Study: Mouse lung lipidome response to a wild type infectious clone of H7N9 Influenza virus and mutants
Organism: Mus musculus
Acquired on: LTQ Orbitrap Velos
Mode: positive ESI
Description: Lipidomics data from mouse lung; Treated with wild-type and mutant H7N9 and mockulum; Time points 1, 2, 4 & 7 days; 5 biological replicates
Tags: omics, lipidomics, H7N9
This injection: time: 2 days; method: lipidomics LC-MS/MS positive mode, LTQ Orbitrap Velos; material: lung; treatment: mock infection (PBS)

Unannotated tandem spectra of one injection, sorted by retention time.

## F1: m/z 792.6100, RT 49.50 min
651.6131:100 623.6705:48 607.6282:40 734.6642:25 184.0316:22 733.5916:13 650.6077:12 774.6484:9 606.6191:9 605.6710:6

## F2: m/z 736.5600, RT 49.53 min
184.0721:100 185.0758:38 186.0765:35 187.0798:8 124.9990:3 188.0802:1

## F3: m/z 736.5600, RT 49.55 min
183.9957:100 185.0080:43 186.0007:39 186.9708:9 718.5759:3 677.5055:3 691.5531:3 188.1099:2 479.4599:2 553.5065:2

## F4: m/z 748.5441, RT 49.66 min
184.0110:100 388.2511:80 730.5425:65 689.5118:24 688.5114:24 361.2296:21 565.5356:6 607.6094:5 564.5847:4 496.4037:4

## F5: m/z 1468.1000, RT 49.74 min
734.6115:100 733.5996:78 735.6101:77 736.6957:32 732.6099:29 748.6080:16 749.6128:12 747.6113:12 1409.2303:9 750.6624:7

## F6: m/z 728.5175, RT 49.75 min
670.5203:100 183.9948:60 669.5713:13 546.5274:11 711.6482:10 671.2118:3 545.4940:1 524.5938:1

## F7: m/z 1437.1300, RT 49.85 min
732.6147:100 915.6600:88 705.6381:72 746.7073:10 916.7358:9 733.6686:8 719.6737:5 704.7168:4 917.8295:4 706.5232:3

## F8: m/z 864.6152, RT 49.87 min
679.6355:100 846.6271:44 805.6866:43 808.5621:36 801.7478:20 562.2360:18 184.0881:17 728.5830:15 782.6840:15 804.6642:14

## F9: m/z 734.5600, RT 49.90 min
184.0372:100 185.0015:29 186.0218:12

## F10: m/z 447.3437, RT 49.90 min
289.0479:100 141.0566:75 307.1443:34 99.0780:18 85.0948:16 148.9543:6 431.1639:3 166.9939:2 287.0388:1

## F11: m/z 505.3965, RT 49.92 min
487.5607:100 460.2827:79 488.4430:42 445.1668:31 283.1242:20 497.0001:19 459.1793:18 442.3577:14 417.0613:14 447.4254:14

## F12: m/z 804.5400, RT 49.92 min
621.4816:100 146.9809:72 599.4996:15 313.2719:14 184.0721:12 745.4727:7 489.2345:7 441.2342:3 203.1781:2 95.0851:2

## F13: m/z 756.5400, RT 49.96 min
697.4977:100 696.5392:47 573.5419:15 183.9718:10 572.5247:9 695.6849:5 698.4043:2 571.5803:2 551.6024:1

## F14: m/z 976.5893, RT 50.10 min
877.5227:100 754.8253:73 958.8350:62 790.4821:34 900.7819:32 646.5675:27 957.9362:25 836.1698:24 493.2845:23 745.7456:21

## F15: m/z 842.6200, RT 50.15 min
657.5883:100 784.6362:51 656.7891:19 783.6450:14 655.6714:10 824.7218:9 184.0682:8 658.3134:5 825.7941:3 757.7219:3

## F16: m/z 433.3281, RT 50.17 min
289.0457:100 275.0660:100 141.0489:60 127.0570:49 320.8570:48 322.8720:42 293.0779:24 307.1237:23 85.0733:23 148.9209:17

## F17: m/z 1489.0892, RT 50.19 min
758.6117:100 732.5768:94 783.6182:20 772.6080:15 707.5921:15 746.7137:13 784.7135:11 706.5350:10 782.7048:9 708.6731:9

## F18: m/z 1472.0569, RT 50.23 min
1105.9585:100 740.7141:60 766.9789:56 1044.8513:52 747.7233:50 873.4779:48 726.9982:45 754.5569:44 765.6941:42 732.6307:42

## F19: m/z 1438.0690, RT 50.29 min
733.6429:100 732.6365:85 706.6090:80 707.6071:78 747.6484:15 720.7168:15 746.6794:12 721.6467:12 1380.1425:11 916.8127:10

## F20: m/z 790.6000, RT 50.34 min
649.5884:100 605.6366:19 732.5955:12 650.3085:4

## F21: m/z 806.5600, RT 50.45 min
746.5732:100 184.0229:58 747.5421:41 622.5717:15 745.6881:11 623.5680:5 621.6031:3 748.3567:2 550.4525:1 184.8482:1

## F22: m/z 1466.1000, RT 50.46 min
733.6072:100 734.5774:73 732.6105:66 747.6158:14 748.6112:11 746.5983:10 916.7646:6 917.6749:5 1407.2883:4 915.7229:2

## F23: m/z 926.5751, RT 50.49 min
909.0140:100 866.7469:55 806.9501:55 526.5331:54 780.6044:53 846.0062:53 594.4865:50 908.1389:49 867.7969:42 735.6848:42

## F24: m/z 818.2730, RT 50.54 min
503.1115:100 429.0630:65 741.1779:60 281.0344:49 755.1719:32 445.0800:30 355.0230:30 371.0758:29 519.2184:20 676.5729:16

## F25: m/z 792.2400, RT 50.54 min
651.5728:100 650.5601:89 743.2556:75 505.1647:54 757.2260:31 504.1644:23 431.1620:22 742.4159:19 503.0559:17 606.6403:15

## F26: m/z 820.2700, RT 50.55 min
761.5282:100 505.2090:71 743.3020:57 504.1935:38 503.1604:35 757.2947:32 281.0502:30 431.1363:28 429.0955:26 430.1761:21

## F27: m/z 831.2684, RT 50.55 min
647.4962:100 146.9809:75 184.0721:68 648.5009:45 625.5136:17 771.4901:14 626.5179:8 772.4900:6 339.2881:6 478.3268:5

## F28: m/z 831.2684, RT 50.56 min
771.5701:100 772.5424:48 647.5557:15 648.5547:8 770.6941:7 812.6957:2 478.2774:2 183.9597:2 574.3806:2 813.6790:2

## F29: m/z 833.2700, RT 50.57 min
184.0356:100 773.5922:77 774.6783:19 185.0476:11 649.6251:11 772.6775:11 815.6573:10 356.1039:9 355.1531:8 814.7023:8

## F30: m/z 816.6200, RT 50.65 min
675.6177:100 631.6662:61 758.6808:33 183.9934:22 798.7228:8 630.6986:4 756.6024:4 676.5590:3 629.6999:3 797.8300:3
